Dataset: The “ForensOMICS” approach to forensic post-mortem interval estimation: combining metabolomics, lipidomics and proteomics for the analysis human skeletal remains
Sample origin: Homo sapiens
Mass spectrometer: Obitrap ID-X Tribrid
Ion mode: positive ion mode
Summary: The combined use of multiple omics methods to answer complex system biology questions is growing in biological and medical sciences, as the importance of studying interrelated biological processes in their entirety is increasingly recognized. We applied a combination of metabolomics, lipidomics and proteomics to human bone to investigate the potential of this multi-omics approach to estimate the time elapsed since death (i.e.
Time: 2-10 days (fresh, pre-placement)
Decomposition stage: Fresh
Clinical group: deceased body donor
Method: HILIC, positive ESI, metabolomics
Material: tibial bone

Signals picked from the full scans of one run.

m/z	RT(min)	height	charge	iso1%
858.5991	4.13	1.7e5	-	-
508.6583	4.13	1.6e5	-	-
596.7098	4.13	1.6e5	-	-
905.6926	4.13	1.6e5	-	-
433.2823	4.13	1.6e5	-	-
371.2268	4.13	1.6e5	-	-
464.2974	4.13	1.6e5	-	-
160.6795	4.13	1.5e5	-	-
493.9829	4.13	1.5e5	-	-
592.7521	4.13	1.4e5	-	-
309.2261	4.13	1.4e5	-	-
144.1125	4.13	1.3e5	-	-
568.7328	4.13	1.2e5	-	-
268.0892	4.13	1.2e5	-	-
489.3125	4.13	1.2e5	-	-
112.0864	4.13	7.0e4	-	-
128.0813	4.15	2.0e5	-	-
539.3822	4.15	9.2e4	-	-
212.1386	4.15	5.9e4	-	-
292.1261	4.16	2.1e5	-	-
328.1965	4.17	6.0e4	-	-
466.3280	4.18	5.4e4	-	-
510.3541	4.18	4.6e4	-	-
424.2184	4.19	7.3e4	-	-
385.1478	4.19	6.0e4	-	-
428.2492	4.19	5.4e4	-	-
463.2270	4.19	5.0e4	-	-
133.0313	4.20	1.1e5	-	-
539.0478	4.20	9.7e4	-	-
363.1651	4.20	6.2e4	-	-
311.1703	4.20	5.2e4	-	-
172.0397	4.20	5.1e4	-	-
385.2076	4.20	5.0e4	-	-
150.0578	4.20	5.0e4	-	-
300.1543	4.22	1.2e5	-	-
441.2447	4.22	1.0e5	-	-
469.3597	4.22	9.8e4	-	-
479.3083	4.22	7.2e4	-	-
113.1069	4.22	6.7e4	-	-
567.6940	4.22	6.5e4	-	-
467.2602	4.22	6.1e4	-	-
322.1363	4.22	5.9e4	-	-
275.1017	4.22	5.4e4	-	-
578.7453	4.22	4.8e4	-	-
145.0966	4.22	2.8e5	-	-
160.1326	4.22	1.9e5	-	-
139.0473	4.22	1.7e5	-	-
534.0508	4.22	1.1e5	-	-
713.0075	4.22	7.0e4	-	-
158.1283	4.22	6.5e4	-	-
489.2421	4.22	5.6e4	-	-
626.0617	4.22	5.0e4	-	-
666.4669	4.22	4.7e4	-	-
156.0762	4.24	1.2e5	-	-
173.4622	4.24	5.3e4	-	-
712.5061	4.25	1.6e5	-	-
513.8871	4.25	1.5e5	-	-
669.3223	4.25	1.4e5	1	45
721.5047	4.25	1.0e5	-	-
836.5860	4.25	1.0e5	-	-
312.1544	4.25	9.2e4	-	-
351.1633	4.25	7.6e4	-	-
924.1370	4.25	6.9e4	-	-
329.1809	4.25	5.3e4	-	-
337.1476	4.25	4.6e4	-	-
597.0450	4.25	4.6e4	-	-
378.1745	4.27	8.2e4	-	-
508.3746	4.30	1.5e5	1	35
158.0919	4.30	7.8e4	-	-
114.1021	4.30	5.2e4	-	-
470.2234	4.31	5.8e4	-	-
240.0946	4.32	8.0e4	-	-
518.3195	4.33	1.7e5	1	17
453.7837	4.33	6.3e4	-	-
357.1760	4.33	4.8e4	-	-
455.2605	4.33	4.8e4	-	-
137.0452	4.35	1.4e5	-	-
252.0946	4.35	7.8e4	-	-
128.1064	4.36	1.7e5	-	-
592.4176	4.36	1.4e5	-	-
523.6680	4.36	6.4e4	-	-
281.1232	4.36	5.3e4	-	-
201.1590	4.37	1.0e5	-	-
401.2612	4.37	6.8e4	-	-
640.4017	4.37	5.2e4	-	-
863.5338	4.37	5.0e4	-	-
414.2339	4.37	4.9e4	-	-
469.8612	4.37	4.8e4	-	-
252.1081	4.37	4.6e4	-	-
278.0611	4.39	1.8e5	-	-
816.6377	4.39	1.6e5	-	-
832.6326	4.39	1.3e5	-	-
682.9965	4.39	1.3e5	-	-
949.7191	4.39	1.3e5	-	-
876.6586	4.39	1.3e5	-	-
762.5303	4.39	1.2e5	1	46
771.0489	4.39	1.2e5	-	-
640.5340	4.39	1.1e5	-	-
280.0591	4.39	9.9e4	-	-
100.0865	4.39	9.6e4	-	-
393.2088	4.39	9.6e4	-	-
305.1561	4.39	9.3e4	-	-
527.0399	4.39	6.7e4	-	-
625.7267	4.39	6.6e4	3	76
614.4817	4.39	6.5e4	-	-
533.8405	4.39	5.8e4	-	-
162.0081	4.39	5.3e4	-	-
440.2496	4.39	4.8e4	-	-
994.7475	4.39	4.8e4	-	-
371.1920	4.40	1.4e5	-	-
463.0783	4.40	7.1e4	-	-
945.6485	4.40	5.7e4	-	-
393.1739	4.40	5.5e4	-	-
363.1650	4.41	5.0e4	-	-
221.0160	4.43	1.6e5	-	-
307.1366	4.43	1.1e5	-	-
225.9934	4.43	5.8e4	-	-
268.1282	4.43	5.7e4	-	-
533.0243	4.43	5.7e4	-	-
285.1547	4.45	8.7e4	-	-
433.0935	4.45	7.3e4	-	-
300.0365	4.45	6.6e4	-	-
407.0603	4.45	4.7e4	-	-
237.0347	4.46	2.7e5	-	-
267.0035	4.46	2.6e5	-	-
200.1022	4.46	2.4e5	-	-
482.0193	4.46	2.3e5	-	-
183.0757	4.46	1.9e5	-	-
269.0015	4.46	1.4e5	-	-
469.0241	4.46	1.3e5	-	-
173.4596	4.46	1.3e5	-	-
471.0217	4.46	8.7e4	-	-
155.0809	4.46	7.4e4	-	-
421.0584	4.46	7.2e4	-	-
381.9870	4.46	5.3e4	-	-
422.0515	4.46	4.6e4	-	-
128.0813	4.46	8.4e4	-	-
223.0141	4.46	7.8e4	-	-
238.0578	4.46	6.8e4	-	-
405.0625	4.47	8.7e4	-	-
484.0169	4.48	1.4e5	-	-
239.0327	4.48	1.3e5	-	-
286.1751	4.48	8.5e4	-	-
271.1391	4.49	3.3e5	-	-
438.2967	4.49	1.3e5	1	21
523.3339	4.49	1.2e5	-	-
494.3210	4.49	1.1e5	-	-
483.0219	4.49	8.3e4	-	-
384.2950	4.49	7.1e4	-	-
456.2443	4.49	7.0e4	-	-
538.3434	4.49	6.9e4	-	-
328.2655	4.49	6.2e4	-	-
207.9957	4.49	5.4e4	-	-
646.9679	4.49	5.3e4	-	-
602.9421	4.49	5.0e4	-	-
309.0948	4.49	4.9e4	-	-
170.0805	4.50	8.2e4	-	-
203.1383	4.52	1.6e5	-	-
197.0913	4.52	1.1e5	-	-
316.1968	4.52	8.6e4	-	-
329.1921	4.52	8.6e4	-	-
342.2124	4.52	5.7e4	-	-
253.1284	4.52	5.6e4	-	-
169.0965	4.52	5.2e4	-	-
482.3593	4.54	1.6e5	1	23
182.0893	4.54	1.3e5	-	-
329.1808	4.54	1.2e5	-	-
143.0809	4.54	1.1e5	-	-
302.1951	4.54	5.2e4	-	-
651.4536	4.55	6.3e4	-	-
597.3335	4.56	6.0e4	-	-
201.1590	4.56	5.4e4	-	-
312.1542	4.59	8.3e4	-	-
400.2182	4.59	8.1e4	-	-
596.3758	4.59	8.0e4	-	-
189.1226	4.59	6.0e4	-	-
464.2981	4.59	6.0e4	3	79
118.1221	4.59	4.6e4	-	-
453.2447	4.59	4.6e4	-	-
145.0966	4.60	3.0e5	-	-
144.1126	4.60	1.6e5	-	-
173.4614	4.60	9.6e4	-	-
249.1224	4.60	8.4e4	-	-
351.1632	4.60	7.1e4	-	-
637.1121	4.61	5.5e4	-	-
266.1102	4.63	9.4e4	-	-
422.2004	4.63	8.9e4	-	-
244.1282	4.63	8.3e4	-	-
397.2073	4.63	8.1e4	-	-
281.1211	4.63	6.5e4	-	-
242.1490	4.63	5.8e4	-	-
134.1170	4.65	5.8e4	-	-
307.1366	4.65	4.9e4	-	-
585.3333	4.67	6.1e4	-	-
181.0577	4.67	5.4e4	-	-
173.4585	4.67	5.1e4	-	-
170.1281	4.68	1.2e5	-	-
151.0609	4.68	1.0e5	-	-
456.1843	4.68	7.0e4	-	-
158.1170	4.68	6.7e4	-	-
